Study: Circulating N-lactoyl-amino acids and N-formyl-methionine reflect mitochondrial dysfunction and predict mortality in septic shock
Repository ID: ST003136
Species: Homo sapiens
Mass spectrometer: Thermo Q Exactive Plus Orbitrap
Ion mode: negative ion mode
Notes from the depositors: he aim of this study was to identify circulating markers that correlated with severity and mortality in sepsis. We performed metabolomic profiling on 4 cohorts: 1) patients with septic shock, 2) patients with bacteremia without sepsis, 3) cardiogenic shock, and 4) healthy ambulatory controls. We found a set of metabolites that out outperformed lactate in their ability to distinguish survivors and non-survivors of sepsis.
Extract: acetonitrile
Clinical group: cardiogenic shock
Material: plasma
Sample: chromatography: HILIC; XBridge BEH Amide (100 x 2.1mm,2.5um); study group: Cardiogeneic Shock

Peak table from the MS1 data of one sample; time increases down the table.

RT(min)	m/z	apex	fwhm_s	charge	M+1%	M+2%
6.02	114.020	2.1e5	17	-	-	-
6.02	79.451	1.8e5	13	-	-	-
6.04	113.036	2.8e5	10	-	-	-
6.04	235.032	1.8e5	7	-	-	-
6.04	568.010	1.5e5	9	-	-	-
6.04	623.065	1.2e5	5	-	-	-
6.04	153.028	1.2e5	6	-	-	-
6.04	109.041	1.1e5	46	-	-	-
6.06	141.028	7.4e5	35	-	-	-
6.06	237.049	5.2e5	5	-	-	-
6.06	537.017	4.6e5	32	-	-	-
6.06	193.036	2.7e5	6	-	-	-
6.06	950.928	2.6e5	16	-	-	-
6.06	319.053	2.5e5	5	-	-	-
6.06	979.949	1.2e5	9	-	-	-
6.06	456.018	1.0e5	9	-	-	-
6.06	312.823	9.0e4	8	-	-	-
6.07	305.202	4.0e5	16	-	-	-
6.07	223.132	3.4e5	20	-	-	-
6.07	389.118	2.9e5	5	-	-	-
6.07	100.010	2.7e5	21	-	-	-
6.07	387.281	2.3e5	15	-	-	-
6.07	140.009	1.9e5	23	-	-	-
6.07	321.080	1.2e5	6	-	-	-
6.07	109.986	1.1e5	7	-	-	-
6.07	129.019	9.3e4	9	-	-	-
6.09	332.035	5.5e5	6	-	-	-
6.09	228.049	5.3e5	6	-	-	-
6.09	414.037	4.4e5	5	-	-	-
6.09	196.070	4.0e5	5	-	-	-
6.09	307.115	4.0e5	5	-	-	-
6.09	414.087	3.0e5	6	-	-	-
6.09	102.056	2.6e5	5	-	-	-
6.09	313.135	2.3e5	6	-	-	-
6.09	496.041	2.2e5	6	-	-	-
6.09	142.015	1.7e5	9	-	-	-
6.09	681.961	1.4e5	10	-	-	-
6.09	247.985	1.4e5	9	-	-	-
6.09	124.048	1.2e5	9	-	-	-
6.11	141.039	5.7e5	26	-	-	-
